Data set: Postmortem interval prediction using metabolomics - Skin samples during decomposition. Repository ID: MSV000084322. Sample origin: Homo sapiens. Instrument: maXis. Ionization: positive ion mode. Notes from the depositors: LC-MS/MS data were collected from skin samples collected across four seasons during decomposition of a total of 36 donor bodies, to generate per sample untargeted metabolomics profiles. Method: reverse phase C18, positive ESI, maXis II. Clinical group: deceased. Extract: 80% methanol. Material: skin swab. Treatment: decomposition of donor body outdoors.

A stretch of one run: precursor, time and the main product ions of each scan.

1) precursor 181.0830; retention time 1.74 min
33-100%	181.081
8-33%	99.026, 123.083, 138.077, 141.951, 157.056, 159.971, 165.098
0-8%	97.973, 163.074

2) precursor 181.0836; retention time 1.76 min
33-100%	181.082
8-33%	84.081, 95.079, 95.090, 97.968, 99.044, 107.086, 137.057, 145.023, 159.959

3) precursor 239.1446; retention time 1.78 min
33-100%	163.076, 239.146
8-33%	89.061, 95.081, 97.104, 105.032, 118.093, 133.085, 134.079, 135.119, 151.095, 159.067, 160.976, 163.031, 164.031, 164.070, 177.122, 179.046, 179.066, 181.121, 182.086, 203.047, 205.050, 211.145, 220.097, 222.130, 223.099, 233.014
0-8%	127.079, 163.048, 181.074, 197.156, 200.972

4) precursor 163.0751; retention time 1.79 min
33-100%	105.037, 163.072
0-8%	105.069, 113.963, 117.094

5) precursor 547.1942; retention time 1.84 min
33-100%	337.101
8-33%	233.075, 338.103
0-8%	337.018

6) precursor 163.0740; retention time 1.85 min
33-100%	163.076
8-33%	91.036, 105.032, 139.110, 145.081
0-8%	120.081

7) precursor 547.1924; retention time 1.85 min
33-100%	337.105
8-33%	233.077, 338.109
0-8%	337.006, 365.129

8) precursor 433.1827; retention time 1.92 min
33-100%	223.091, 233.076
8-33%	181.048, 225.106, 234.078, 258.131, 261.112
0-8%	182.046, 231.162, 233.014, 261.040, 303.071, 346.116, 389.085

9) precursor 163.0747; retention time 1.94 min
33-100%	105.036, 106.036

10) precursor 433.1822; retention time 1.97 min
33-100%	233.077
8-33%	223.093, 231.170
0-8%	224.103, 225.093, 234.077, 235.083, 257.071

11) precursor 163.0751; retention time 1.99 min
33-100%	163.072
8-33%	100.996, 105.008, 105.035, 137.104, 145.090
0-8%	97.097, 137.073

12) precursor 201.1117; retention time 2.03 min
33-100%	165.087, 183.100, 201.110
8-33%	95.085, 103.031, 119.074, 123.077, 125.050, 139.073, 141.072, 167.052, 176.961, 182.030, 184.092, 184.164, 185.122

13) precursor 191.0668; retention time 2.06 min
33-100%	172.133, 173.119, 191.064
8-33%	93.069, 95.078, 98.027, 106.070, 106.936, 112.108, 122.099, 127.130, 130.121, 133.063, 138.070, 155.101, 160.058, 161.045, 172.115, 172.946

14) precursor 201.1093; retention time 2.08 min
33-100%	99.038, 139.075, 141.086, 155.070, 156.112, 156.137, 167.068, 183.088, 184.130, 201.109
8-33%	95.078, 108.058, 112.090, 113.096, 147.119, 167.041, 169.012, 170.084, 178.998

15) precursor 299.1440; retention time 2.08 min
33-100%	283.172, 299.141
8-33%	88.038, 89.058, 101.062, 105.036, 116.074, 123.073, 130.085, 133.087, 135.080, 141.098, 177.112, 180.075, 183.075, 215.110, 235.025, 239.144, 239.237, 245.216, 247.085, 248.052, 251.127, 257.248, 275.155, 280.124, 281.135, 282.100, 282.134, 283.078, 284.166, 297.133
0-8%	109.097, 183.132, 184.097, 257.038

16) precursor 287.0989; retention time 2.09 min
33-100%	110.075, 116.073, 285.130, 285.158, 287.097
8-33%	85.099, 88.110, 98.935, 116.058, 155.073, 155.109, 156.070, 165.076, 171.081, 173.082, 201.118, 203.762, 207.091, 208.120, 210.054, 210.110, 211.123, 235.050, 235.135, 236.055, 240.057, 241.027, 241.083, 242.081, 244.156, 251.130, 268.149, 268.191, 270.077, 271.172, 285.095

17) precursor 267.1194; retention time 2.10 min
33-100%	265.111, 267.120
8-33%	130.040, 131.977, 141.067, 155.042, 164.047, 169.050, 173.979, 183.066, 192.948, 203.086, 204.141, 205.091, 205.127, 205.192, 207.113, 218.128, 222.135, 232.141, 236.825, 238.106, 240.124, 242.988, 245.104, 249.138, 249.204, 250.109, 250.177, 251.105, 251.225, 263.059, 265.136
0-8%	180.096

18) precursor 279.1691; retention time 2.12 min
33-100%	279.168
8-33%	86.099, 129.102, 152.108, 168.104, 188.107, 277.178
0-8%	84.084, 105.052, 107.091, 130.047, 147.115, 167.049, 168.139, 183.097, 189.097, 197.011, 199.149, 206.069, 219.092, 233.065, 237.051, 243.116, 243.153, 246.056, 261.117, 261.147, 261.166, 262.133, 262.224, 263.082, 263.226, 264.121, 271.050, 273.147, 277.053

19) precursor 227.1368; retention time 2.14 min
33-100%	227.138
8-33%	149.056, 199.146, 211.096
0-8%	105.026, 107.083, 109.105, 112.036, 113.068, 114.051, 123.077, 127.132, 140.107, 141.045, 145.092, 147.085, 148.998, 149.030, 149.842, 153.084, 166.083, 167.126, 168.079, 180.121, 181.080, 181.135, 182.088, 189.037, 191.108, 191.162, 193.083, 199.115, 200.109, 209.143, 209.161, 210.107

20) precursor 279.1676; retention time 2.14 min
33-100%	105.064, 109.088, 113.087, 123.085, 129.106, 130.074, 147.124, 163.070, 166.050, 167.074, 168.951, 170.091, 172.080, 175.030, 180.066, 198.113, 204.059, 216.068, 216.118, 218.055, 221.068, 221.215, 223.120, 234.122, 234.152, 237.977, 244.117, 260.150, 261.167, 262.139, 263.236, 266.073, 277.162
8-33%	168.129, 180.008, 223.092

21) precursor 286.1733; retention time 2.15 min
33-100%	116.071, 157.100, 249.127, 266.256, 267.165, 268.159, 284.154, 286.172
8-33%	86.094, 112.073, 114.062, 118.089, 121.061, 121.109, 127.086, 128.074, 130.044, 158.101, 167.083, 185.082, 187.109, 197.143, 211.082, 221.075, 223.092, 223.158, 225.147, 226.096, 233.023, 238.060, 241.111, 248.999, 250.140, 256.070, 259.057, 269.132

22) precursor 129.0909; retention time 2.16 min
33-100%	83.087, 111.081, 129.089
0-8%	84.089, 101.051, 113.096, 116.974

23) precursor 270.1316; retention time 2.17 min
33-100%	270.133
8-33%	86.094, 102.948, 125.093, 162.038, 169.042, 169.059, 171.085, 171.117, 173.093, 175.089, 179.085, 180.063, 181.019, 181.098, 185.168, 192.044, 192.114, 204.140, 205.067, 211.093, 211.207, 215.145, 217.124, 222.115, 223.186, 225.194, 229.204, 235.035, 237.154, 244.024, 251.131, 253.057, 253.104, 253.138, 268.161

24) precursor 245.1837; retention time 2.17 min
33-100%	245.183
8-33%	86.093, 91.056, 100.067, 121.066, 144.081, 173.049, 175.127, 199.082, 199.185, 200.167, 203.060, 208.123, 209.156, 210.151, 211.133, 221.059, 228.154, 228.191, 229.079, 234.069
0-8%	99.069, 132.113, 150.094, 169.090, 176.101, 184.127, 185.124, 189.077, 201.114, 203.149, 226.136, 227.123, 228.113, 232.123, 235.052

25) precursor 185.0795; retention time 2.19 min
33-100%	185.083
8-33%	115.043, 123.044, 125.060, 127.078, 133.956, 166.090, 167.102, 168.111, 170.054
0-8%	90.946, 97.067, 110.036, 121.066, 121.086, 125.047, 149.134, 153.038, 153.052, 154.018, 157.120, 167.063, 170.074

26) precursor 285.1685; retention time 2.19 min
33-100%	114.067, 143.115, 194.141, 195.124, 283.146
8-33%	85.088, 111.086, 115.075, 123.075, 125.082, 143.092, 159.096, 164.076, 165.133, 171.134, 173.120, 185.085, 193.142, 196.164, 196.998, 207.093, 207.115, 211.073, 211.212, 248.254, 249.093, 251.123, 255.143, 256.152, 257.068, 261.059, 264.027, 265.219, 267.132, 275.064, 283.020

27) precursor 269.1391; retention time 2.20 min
33-100%	99.044, 107.077, 118.086, 131.048, 139.040, 149.057, 156.080, 159.080, 164.074, 165.083, 171.110, 177.086, 187.105, 196.059, 200.043, 201.041, 211.203, 222.133, 224.125, 235.125, 243.036, 247.072, 248.226, 250.118, 251.065, 251.161, 251.202, 252.129, 261.064, 266.086, 267.116, 267.150
8-33%	228.084, 250.189, 252.942

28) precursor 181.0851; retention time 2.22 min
33-100%	181.084
8-33%	95.037, 95.051, 107.070, 112.066, 121.064, 133.069, 137.095, 159.932, 159.970, 163.081, 163.109, 164.080, 164.108, 165.091
0-8%	85.067, 117.069, 152.091, 163.068

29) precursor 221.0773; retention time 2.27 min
33-100%	83.087, 114.862, 141.051, 162.074, 165.099, 175.074, 182.079, 187.090, 191.027, 203.068
8-33%	192.084

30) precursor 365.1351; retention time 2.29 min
33-100%	365.135
8-33%	167.071, 363.166
0-8%	107.080, 116.073, 120.079, 153.055, 166.130, 171.100, 187.080, 191.108, 201.088, 204.132, 205.051, 209.077, 209.127, 221.014, 221.059, 225.099, 235.043, 243.096, 255.026, 272.027, 282.089, 285.121, 299.094, 307.121, 323.080, 329.177, 337.098, 341.098, 345.105, 345.225, 363.128, 363.222, 363.302

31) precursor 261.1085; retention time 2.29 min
33-100%	261.106
8-33%	116.069, 120.080, 242.174
0-8%	95.050, 101.026, 117.049, 137.041, 163.114, 165.045, 169.057, 171.083, 172.100, 173.061, 181.131, 183.104, 189.095, 193.043, 200.106, 214.171, 215.185, 216.103, 219.061, 224.073, 225.146, 226.102, 226.148, 226.164, 230.173, 233.107, 240.099, 242.138, 243.049, 244.109, 244.148, 259.202

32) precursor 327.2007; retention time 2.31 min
33-100%	327.197
8-33%	133.057, 133.085, 177.108, 309.156, 325.133, 325.196
0-8%	87.030, 89.033, 89.059, 90.039, 107.072, 110.044, 130.084, 163.067, 169.131, 174.091, 178.124, 179.082, 183.122, 184.098, 190.999, 195.078, 197.080, 205.116, 211.017, 214.923, 238.087, 280.176, 284.166, 285.284, 289.058, 299.160, 308.197, 311.135, 313.088

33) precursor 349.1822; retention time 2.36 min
33-100%	137.060, 166.080, 185.086, 190.089, 300.156, 332.170, 333.296
8-33%	88.012, 119.051, 131.099, 149.057, 160.126, 171.129, 175.082, 186.077, 188.109, 193.060, 200.066, 215.068, 216.043, 226.067, 228.107, 230.049, 241.055, 245.052, 249.167, 265.062, 274.049, 275.057, 287.042, 288.051, 294.224, 311.118, 315.170, 322.142, 347.153

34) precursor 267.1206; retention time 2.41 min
33-100%	267.119
8-33%	133.063, 207.139, 249.086, 249.151, 250.162, 251.156, 265.108
0-8%	86.086, 107.093, 109.066, 121.048, 121.098, 138.058, 142.099, 159.076, 163.071, 169.095, 169.126, 171.100, 175.114, 179.096, 181.047, 182.080, 185.115, 188.090, 189.094, 190.130, 199.103, 200.969, 209.099, 225.028, 229.086, 233.169, 251.181, 261.053

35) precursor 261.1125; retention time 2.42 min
33-100%	187.098, 243.125
8-33%	96.087, 105.034, 120.085, 121.083, 123.073, 128.060, 147.112, 151.082, 152.069, 152.101, 160.061, 169.088, 169.109, 170.065, 170.094, 175.123, 179.094, 179.977, 181.112, 203.078, 207.091, 216.103, 225.108, 227.133, 228.137, 231.035, 233.072, 240.102, 245.098, 245.207
0-8%	133.047, 183.128, 218.071, 242.221

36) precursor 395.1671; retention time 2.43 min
33-100%	393.207
8-33%	209.076

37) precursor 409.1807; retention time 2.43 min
33-100%	407.185, 409.182
8-33%	85.071, 191.106, 209.055, 209.084, 212.120, 219.087, 223.088, 235.094, 237.108, 239.003, 239.122, 245.068, 261.119, 282.098, 287.029, 287.067, 303.185, 323.165, 391.147, 392.146, 407.139
0-8%	124.034, 179.941, 212.094, 226.106, 239.075, 243.050, 243.155, 249.090, 268.078, 309.146, 318.181, 320.676, 347.097

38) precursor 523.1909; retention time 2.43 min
33-100%	337.101
8-33%	283.131, 283.154, 338.105
0-8%	251.119, 262.117, 279.163, 281.134, 284.125, 337.023, 521.197

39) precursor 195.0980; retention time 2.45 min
33-100%	195.097
8-33%	95.088, 104.998, 105.033, 179.068
0-8%	95.054, 103.054, 112.083, 137.093, 153.047, 163.067, 163.974, 167.101, 176.074, 177.021, 177.094, 178.132, 178.171

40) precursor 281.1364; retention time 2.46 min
33-100%	265.138, 279.090, 281.135
8-33%	108.041, 115.063, 120.076, 121.069, 124.088, 127.015, 141.092, 153.128, 163.106, 169.198, 204.039, 205.032, 205.049, 247.237, 262.137, 279.169
0-8%	93.052, 97.062, 121.101, 127.111, 141.053, 161.137, 170.114, 186.021, 191.177, 213.117, 213.187, 217.116, 245.151, 247.087, 249.075, 260.086, 261.114
